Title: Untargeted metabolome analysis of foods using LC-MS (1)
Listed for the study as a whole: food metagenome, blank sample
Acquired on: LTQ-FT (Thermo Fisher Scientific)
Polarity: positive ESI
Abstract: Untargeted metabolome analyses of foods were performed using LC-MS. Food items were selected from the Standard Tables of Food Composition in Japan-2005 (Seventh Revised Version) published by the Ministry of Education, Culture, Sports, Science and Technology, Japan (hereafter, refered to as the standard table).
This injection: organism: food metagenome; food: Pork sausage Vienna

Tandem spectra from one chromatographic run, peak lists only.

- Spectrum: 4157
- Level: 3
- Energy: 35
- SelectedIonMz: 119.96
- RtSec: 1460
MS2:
[93.073,100]
[102.922,50]
END

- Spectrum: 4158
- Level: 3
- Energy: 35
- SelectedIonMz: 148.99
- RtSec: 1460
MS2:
[130.979,100]
END

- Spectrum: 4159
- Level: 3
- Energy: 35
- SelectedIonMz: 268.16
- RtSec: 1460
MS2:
[212.131,100]
[252.136,8]
END

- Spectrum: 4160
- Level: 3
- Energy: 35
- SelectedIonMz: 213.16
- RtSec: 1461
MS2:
[115.958,100]
[70.012,22]
[195.158,5]
END

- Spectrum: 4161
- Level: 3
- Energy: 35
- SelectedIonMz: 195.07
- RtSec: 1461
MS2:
[125.967,100]
[167.051,16]
[70.227,12]
[119.121,11]
END

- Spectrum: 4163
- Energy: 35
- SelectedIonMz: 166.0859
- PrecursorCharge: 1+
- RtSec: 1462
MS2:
[119.925,100]
[148.963,11]
END

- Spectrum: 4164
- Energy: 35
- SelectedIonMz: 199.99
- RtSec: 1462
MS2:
[158.899,100]
[182.058,3]
[176.798,2]
[181.124,2]
[172.118,2]
END

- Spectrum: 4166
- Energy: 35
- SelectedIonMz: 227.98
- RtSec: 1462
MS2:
[186.853,100]
[210.135,5]
[204.855,2]
END

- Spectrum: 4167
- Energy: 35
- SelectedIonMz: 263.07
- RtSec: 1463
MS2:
[245.038,100]
[169.929,21]
[227.026,18]
[141.931,3]
END

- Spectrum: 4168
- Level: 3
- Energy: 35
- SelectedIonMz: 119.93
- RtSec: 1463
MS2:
[92.933,100]
[102.953,92]
END

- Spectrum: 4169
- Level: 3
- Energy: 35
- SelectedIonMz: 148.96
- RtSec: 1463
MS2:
[130.892,100]
[59.543,4]
END

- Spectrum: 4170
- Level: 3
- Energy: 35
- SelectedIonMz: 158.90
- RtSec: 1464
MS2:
[96.915,100]
[114.884,41]
END

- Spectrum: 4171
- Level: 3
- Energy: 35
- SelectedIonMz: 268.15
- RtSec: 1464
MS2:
[212.117,100]
[252.148,8]
END

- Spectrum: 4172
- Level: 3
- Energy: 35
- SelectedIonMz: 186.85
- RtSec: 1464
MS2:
[145.928,100]
[124.886,55]
[115.002,29]
[142.857,18]
[163.790,12]
[96.948,10]
[117.554,8]
END

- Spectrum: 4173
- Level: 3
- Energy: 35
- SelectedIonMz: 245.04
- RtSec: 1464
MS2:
[169.895,100]
[227.034,95]
[141.933,18]
[199.078,8]
END

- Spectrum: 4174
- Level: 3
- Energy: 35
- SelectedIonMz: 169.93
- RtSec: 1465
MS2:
[141.936,100]
END

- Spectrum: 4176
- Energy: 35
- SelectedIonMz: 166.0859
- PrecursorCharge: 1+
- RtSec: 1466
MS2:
[119.956,100]
[148.866,11]
[147.867,2]
END

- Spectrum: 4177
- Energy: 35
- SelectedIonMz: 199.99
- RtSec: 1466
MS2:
[158.894,100]
[182.142,8]
[181.050,3]
[176.150,2]
END

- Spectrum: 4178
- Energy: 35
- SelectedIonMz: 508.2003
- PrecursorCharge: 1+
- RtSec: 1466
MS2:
[165.963,100]
[450.725,10]
[490.336,10]
[476.154,8]
[497.834,7]
[345.844,6]
[377.857,6]
[498.743,6]
[265.231,5]
[492.342,5]
[388.830,5]
[398.067,5]
[469.903,4]
[338.700,4]
[327.834,4]
[361.150,4]
[363.181,4]
[446.169,3]
[416.368,3]
[491.236,3]
[434.213,3]
[327.218,2]
[471.714,2]
END

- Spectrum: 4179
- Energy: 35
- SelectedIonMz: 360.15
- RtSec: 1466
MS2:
[325.006,100]
[342.949,22]
[342.037,13]
[324.400,6]
[314.204,6]
[288.996,3]
[318.911,3]
[350.698,2]
[261.147,2]
[306.823,2]
[270.737,2]
END

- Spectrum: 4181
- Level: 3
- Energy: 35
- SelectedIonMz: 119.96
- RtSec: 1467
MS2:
[102.996,100]
[93.021,40]
[90.964,27]
END

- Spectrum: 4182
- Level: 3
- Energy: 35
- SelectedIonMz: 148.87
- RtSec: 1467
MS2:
[130.900,100]
END

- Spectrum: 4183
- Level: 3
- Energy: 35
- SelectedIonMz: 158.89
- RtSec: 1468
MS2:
[96.891,100]
[114.839,26]
[117.903,6]
[116.635,3]
END

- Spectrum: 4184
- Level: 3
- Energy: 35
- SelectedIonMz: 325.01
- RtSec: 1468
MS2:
[145.139,100]
[126.813,74]
[270.974,68]
[288.806,45]
[190.306,34]
[170.932,15]
[162.847,11]
[306.811,10]
[288.112,7]
END

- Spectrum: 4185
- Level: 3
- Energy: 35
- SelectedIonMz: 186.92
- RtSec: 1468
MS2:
[145.780,100]
[163.877,39]
[124.902,36]
[168.964,27]
[114.934,23]
[142.729,15]
[96.887,9]
[158.907,9]
END

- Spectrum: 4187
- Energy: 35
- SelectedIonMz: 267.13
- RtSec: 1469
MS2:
[249.077,100]
[119.991,23]
END

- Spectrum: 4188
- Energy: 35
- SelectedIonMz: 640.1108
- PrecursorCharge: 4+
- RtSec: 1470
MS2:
[1985.011,100]
[1806.652,64]
[710.230,63]
[1904.961,49]
[1845.483,47]
[1799.187,31]
[1937.401,25]
[1707.361,24]
[1973.914,21]
[733.827,16]
[1936.643,16]
[1958.175,14]
[1965.360,13]
[1972.056,12]
[1842.357,12]
[1945.280,11]
[1811.151,11]
[1993.024,11]
[1957.097,8]
[1765.857,7]
[1921.300,6]
[1770.317,6]
[1992.210,6]
[1950.562,5]
[1986.930,5]
[1918.784,5]
[1968.322,4]
[711.054,4]
[1810.480,4]
[1983.622,4]
[1989.944,4]
[1896.268,4]
[629.987,4]
[703.827,4]
[1966.152,4]
[341.906,4]
END

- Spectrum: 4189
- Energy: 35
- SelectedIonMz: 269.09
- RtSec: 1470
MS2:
[137.041,100]
[251.296,24]
[227.134,11]
[228.172,7]
[209.860,5]
[241.183,4]
[121.130,3]
[233.167,2]
END

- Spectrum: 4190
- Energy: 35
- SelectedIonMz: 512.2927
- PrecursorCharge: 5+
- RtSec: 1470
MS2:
[1940.903,100]
[1996.185,59]
[550.852,33]
[473.164,33]
[1892.477,27]
[1965.964,22]
[1988.894,18]
[1939.693,15]
[532.881,14]
[630.510,11]
[1891.228,10]
[1988.059,9]
[1834.789,9]
[891.476,9]
[1997.505,8]
[1963.431,8]
[413.269,7]
[652.245,7]
[598.098,6]
[1724.942,6]
[486.631,6]
[430.865,6]
[1917.693,5]
[410.822,5]
[446.265,5]
[604.345,4]
[1954.025,4]
[1861.798,4]
[1884.223,4]
[1975.173,4]
[1985.429,4]
[670.178,4]
[603.529,3]
[468.235,3]
[1914.819,3]
[1851.565,3]
END

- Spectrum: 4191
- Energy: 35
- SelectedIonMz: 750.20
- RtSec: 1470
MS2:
[566.422,100]
[588.223,61]
[604.610,27]
END

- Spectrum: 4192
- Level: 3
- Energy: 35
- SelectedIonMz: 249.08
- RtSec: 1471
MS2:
[120.051,100]
[129.980,48]
[221.187,6]
[204.012,2]
END

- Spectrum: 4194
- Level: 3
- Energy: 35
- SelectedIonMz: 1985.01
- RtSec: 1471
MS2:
[1908.089,100]
[1728.776,69]
[1964.273,40]
[1829.247,33]
[1895.206,32]
[1949.750,28]
[1886.102,10]
[1906.953,10]
[1911.479,9]
[1950.759,9]
[1949.062,8]
[1884.229,7]
[1942.250,7]
[1924.587,7]
[1937.682,6]
[1968.409,6]
[1962.184,5]
[1863.133,5]
[1980.479,5]
[1982.113,4]
[1860.638,4]
[1601.653,4]
[1893.707,3]
[1941.095,3]
[1735.291,3]
[1910.385,2]
[1764.008,2]
[1927.463,2]
[1935.546,2]
END

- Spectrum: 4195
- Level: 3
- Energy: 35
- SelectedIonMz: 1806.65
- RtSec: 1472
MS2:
[1707.244,100]
[1756.109,17]
[1714.670,7]
[1630.815,5]
[1801.567,4]
[1558.234,4]
[733.478,3]
END

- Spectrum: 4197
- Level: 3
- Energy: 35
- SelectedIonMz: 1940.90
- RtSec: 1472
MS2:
[1914.894,100]
[1777.810,79]
[1813.851,66]
[1925.043,45]
[1892.940,26]
[1926.329,17]
[1724.874,16]
[1849.229,13]
[1918.121,9]
[1877.225,9]
[1908.795,8]
[1933.831,8]
[1679.904,7]
[1927.863,6]
[1920.993,6]
[1919.876,6]
[1909.648,5]
[1898.232,4]
[1914.219,4]
[1850.365,4]
[1861.106,4]
[1900.594,4]
[1738.549,4]
[1816.696,3]
[1781.131,3]
[1906.019,3]
[1873.960,3]
[1903.170,2]
[839.935,2]
[1894.576,2]
[1839.455,2]
END

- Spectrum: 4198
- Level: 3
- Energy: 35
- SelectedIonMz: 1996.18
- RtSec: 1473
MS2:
[1955.402,100]
[1990.757,16]
[1975.085,13]
[1986.256,12]
[1924.842,10]
[1941.017,4]
[1987.097,4]
[1984.726,3]
[1907.848,2]
END

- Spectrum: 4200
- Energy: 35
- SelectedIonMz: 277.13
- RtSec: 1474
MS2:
[259.092,100]
[231.129,81]
[109.985,11]
[215.141,9]
[235.189,8]
[156.060,8]
[191.961,5]
[137.952,3]
[209.950,3]
END

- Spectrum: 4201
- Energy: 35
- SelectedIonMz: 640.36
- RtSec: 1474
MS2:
[413.128,100]
[543.549,59]
[431.726,34]
[583.082,33]
[550.655,31]
[621.950,23]
[342.105,20]
[630.694,18]
[430.834,15]
[612.552,15]
[605.275,15]
[580.404,14]
[526.223,13]
[544.774,10]
[486.289,10]
[608.398,9]
[497.317,9]
[389.803,9]
[442.179,8]
[511.222,7]
[542.337,7]
[613.289,6]
[351.134,5]
[397.294,4]
[407.822,3]
[584.447,3]
END

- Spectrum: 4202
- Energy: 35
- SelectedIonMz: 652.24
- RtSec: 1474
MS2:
[634.310,100]
[472.292,20]
[310.298,3]
[516.235,3]
[453.700,3]
[615.522,2]
[635.466,2]
[264.138,2]
END

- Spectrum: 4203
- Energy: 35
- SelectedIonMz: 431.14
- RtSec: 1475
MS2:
[421.981,100]
[136.937,87]
[413.340,50]
[411.673,40]
[412.726,38]
[382.779,23]
[387.367,23]
[399.938,16]
[302.215,14]
[316.323,13]
[333.166,13]
[216.204,12]
[355.261,12]
[304.250,11]
[294.358,10]
[265.991,10]
[399.053,8]
[325.217,7]
[326.064,7]
[377.966,6]
[292.012,6]
[365.412,5]
[381.149,4]
[250.201,4]
[307.114,4]
[332.129,4]
[357.199,3]
[248.893,3]
[328.278,3]
[388.197,3]
[271.098,2]
[299.122,2]
END

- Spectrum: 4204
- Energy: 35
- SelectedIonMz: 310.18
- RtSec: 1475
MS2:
[213.110,100]
[195.042,67]
[292.085,18]
[300.903,8]
[294.952,8]
[115.921,7]
[293.244,6]
[303.713,4]
[251.994,4]
[250.171,3]
[268.896,3]
[265.994,2]
END
